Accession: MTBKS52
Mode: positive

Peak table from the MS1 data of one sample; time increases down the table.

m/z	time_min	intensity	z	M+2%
563.524	16.53	7.2e1	-	-
523.505	16.53	5.6e1	-	-
112.019	16.53	2.9e1	-	-
449.385	16.53	1.8e1	-	-
579.562	16.54	9.4e1	-	-
430.917	16.54	7.6e1	-	-
718.702	16.54	5.5e1	-	-
641.575	16.54	5.2e1	-	-
657.607	16.55	7.2e1	-	-
627.575	16.55	5.1e1	-	-
516.420	16.55	1.9e1	-	-
171.153	16.55	1.6e1	-	-
595.594	16.56	1.0e2	-	-
581.576	16.56	8.7e1	-	-
631.594	16.56	8.6e1	-	-
656.615	16.56	8.2e1	-	-
617.571	16.56	8.1e1	-	-
615.554	16.56	6.0e1	-	-
746.724	16.56	3.5e1	-	-
136.028	16.56	2.9e1	-	-
663.652	16.57	9.1e1	-	-
628.584	16.57	9.0e1	-	-
574.538	16.57	8.8e1	-	-
672.652	16.57	8.4e1	-	-
661.655	16.57	6.5e1	-	-
612.524	16.57	5.8e1	-	-
506.475	16.57	5.0e1	-	-
533.483	16.57	4.4e1	-	-
355.293	16.57	2.8e1	-	-
785.715	16.57	1.9e1	-	-
662.651	16.57	9.6e1	-	-
601.540	16.57	6.2e1	-	-
702.691	16.58	6.9e1	-	-
706.709	16.58	5.8e1	-	-
671.619	16.58	5.1e1	-	-
558.501	16.58	4.9e1	-	-
603.560	16.59	7.1e1	-	-
572.516	16.59	5.8e1	-	-
482.474	16.59	3.9e1	-	-
103.956	16.59	2.5e1	-	-
479.452	16.59	2.2e1	-	-
217.110	16.59	1.1e1	-	-
595.581	16.60	1.0e2	-	-
103.959	16.60	2.9e1	-	-
476.423	16.60	1.8e1	-	-
496.490	16.61	5.7e1	-	-
482.463	16.61	4.7e1	-	-
675.663	16.62	6.8e1	-	-
586.527	16.62	6.4e1	-	-
741.690	16.62	1.8e1	-	-
714.687	16.62	5.0e1	-	-
610.186	16.62	2.5e1	-	-
638.658	16.63	1.0e2	-	-
534.502	16.63	8.0e1	-	-
362.937	16.63	5.7e1	-	-
703.680	16.63	4.6e1	-	-
353.296	16.63	3.5e1	-	-
540.553	16.64	9.8e1	-	-
158.972	16.64	9.1e1	-	-
510.505	16.64	8.3e1	-	-
729.667	16.64	3.0e1	-	-
635.634	16.65	8.5e1	-	-
796.760	16.65	2.4e1	-	-
265.970	16.66	7.1e1	-	-
614.558	16.66	6.9e1	-	-
167.040	16.66	4.6e1	-	-
436.349	16.66	4.2e1	-	-
508.488	16.67	7.1e1	-	-
539.531	16.67	6.1e1	-	-
718.716	16.67	5.2e1	-	-
147.940	16.67	1.8e1	-	-
421.334	16.68	2.3e1	-	-
605.585	16.68	1.0e2	-	-
581.589	16.68	9.0e1	-	-
547.502	16.68	4.8e1	-	-
528.430	16.68	2.0e1	-	-
574.531	16.69	9.0e1	-	-
591.560	16.69	8.6e1	-	-
512.525	16.69	7.6e1	-	-
697.627	16.69	4.7e1	-	-
709.688	16.69	4.4e1	-	-
708.739	16.69	4.3e1	-	-
651.640	16.70	8.1e1	-	-
495.469	16.70	2.6e1	-	-
524.524	16.71	8.9e1	-	-
686.668	16.71	7.3e1	-	-
523.493	16.71	4.4e1	-	-
623.623	16.72	1.0e2	-	-
504.458	16.72	3.3e1	-	-
729.700	16.72	3.2e1	-	-
357.287	16.72	1.8e1	-	-
630.605	16.73	1.0e2	-	-
631.601	16.73	8.4e1	-	-
690.687	16.73	8.1e1	-	-
589.543	16.73	6.8e1	-	-
537.525	16.73	6.8e1	-	-
146.987	16.73	3.9e1	-	-
746.716	16.73	3.7e1	-	-
776.757	16.73	2.5e1	-	-
700.666	16.73	9.3e1	-	-
647.621	16.73	8.8e1	-	-
679.679	16.73	7.1e1	-	-
682.635	16.73	4.6e1	-	-
103.960	16.73	3.3e1	-	-
327.255	16.73	2.3e1	-	-
631.586	16.74	9.2e1	-	-
565.556	16.74	8.2e1	-	-
546.503	16.74	7.1e1	-	-
480.449	16.74	4.4e1	-	-
399.287	16.74	2.5e1	-	-
661.633	16.75	9.4e1	-	-
551.539	16.75	7.7e1	-	-
655.608	16.75	5.8e1	-	-
535.495	16.75	5.7e1	-	-
714.677	16.75	5.2e1	-	-
633.606	16.76	1.0e2	-	-
522.512	16.76	9.2e1	-	-
551.526	16.76	7.2e1	-	-
643.594	16.76	7.2e1	-	-
575.529	16.76	7.2e1	-	-
671.624	16.76	7.0e1	-	-
522.502	16.77	9.0e1	-	-
672.650	16.77	8.8e1	-	-
651.660	16.77	7.9e1	-	-
599.531	16.77	6.2e1	-	-
685.642	16.77	5.8e1	-	-
571.470	16.77	3.4e1	-	-
147.930	16.77	2.0e1	-	-
644.608	16.78	1.0e2	-	-
605.574	16.78	9.7e1	-	-
617.580	16.78	9.5e1	-	-
512.512	16.78	7.5e1	-	-
689.671	16.78	6.9e1	-	-
765.723	16.78	2.4e1	-	-
670.620	16.79	7.0e1	-	-
362.928	16.79	6.5e1	-	-
600.556	16.79	6.3e1	-	-
533.475	16.79	4.5e1	-	-
725.671	16.79	3.1e1	-	-
584.482	16.79	2.7e1	-	-
645.608	16.79	8.6e1	-	-
589.549	16.79	7.5e1	-	-
561.513	16.79	6.8e1	-	-
720.719	16.79	6.0e1	-	-
601.545	16.79	4.7e1	-	-
529.446	16.79	3.1e1	-	-
633.618	16.80	9.0e1	-	-
631.592	16.80	8.0e1	-	-
542.563	16.80	5.6e1	-	-
587.531	16.80	5.1e1	-	-
541.556	16.81	3.9e1	-	-
542.121	16.81	3.5e1	-	-
577.547	16.82	8.7e1	-	-
534.498	16.82	7.7e1	-	-
671.617	16.82	7.5e1	-	-
729.707	16.82	4.2e1	-	-
429.268	16.82	2.8e1	-	-
490.424	16.82	2.6e1	-	-
751.699	16.82	2.4e1	-	-
672.635	16.83	9.4e1	-	-
569.570	16.83	6.4e1	-	-
736.709	16.83	3.8e1	-	-
477.416	16.83	1.7e1	-	-
706.699	16.84	7.7e1	-	-
443.329	16.84	3.9e1	-	-
544.489	16.84	3.8e1	-	-
500.502	16.84	2.6e1	-	-
478.450	16.84	2.4e1	-	-
802.821	16.84	1.9e1	-	-
158.971	16.84	9.6e1	-	-
631.582	16.84	9.2e1	-	-
391.286	16.84	6.0e1	-	-
506.476	16.84	4.7e1	-	-
526.533	16.85	9.3e1	-	-
565.550	16.85	8.3e1	-	-
508.488	16.85	6.4e1	-	-
498.915	16.85	5.3e1	-	-
497.480	16.85	3.2e1	-	-
421.331	16.85	2.8e1	-	-
628.586	16.86	9.4e1	-	-
589.538	16.86	8.7e1	-	-
406.333	16.86	6.8e1	-	-
599.528	16.86	5.3e1	-	-
129.993	16.86	4.4e1	-	-
495.471	16.86	2.8e1	-	-
539.539	16.87	7.2e1	-	-
144.985	16.87	6.9e1	-	-
669.605	16.87	5.0e1	-	-
545.469	16.87	4.5e1	-	-
603.553	16.88	8.9e1	-	-
716.708	16.88	7.1e1	-	-
549.529	16.88	5.9e1	-	-
728.681	16.88	5.4e1	-	-
683.621	16.88	4.9e1	-	-
482.458	16.88	4.8e1	-	-
673.641	16.89	7.9e1	-	-
355.289	16.89	2.9e1	-	-
757.691	16.89	2.6e1	-	-
450.413	16.89	1.5e1	-	-
623.630	16.90	8.8e1	-	-
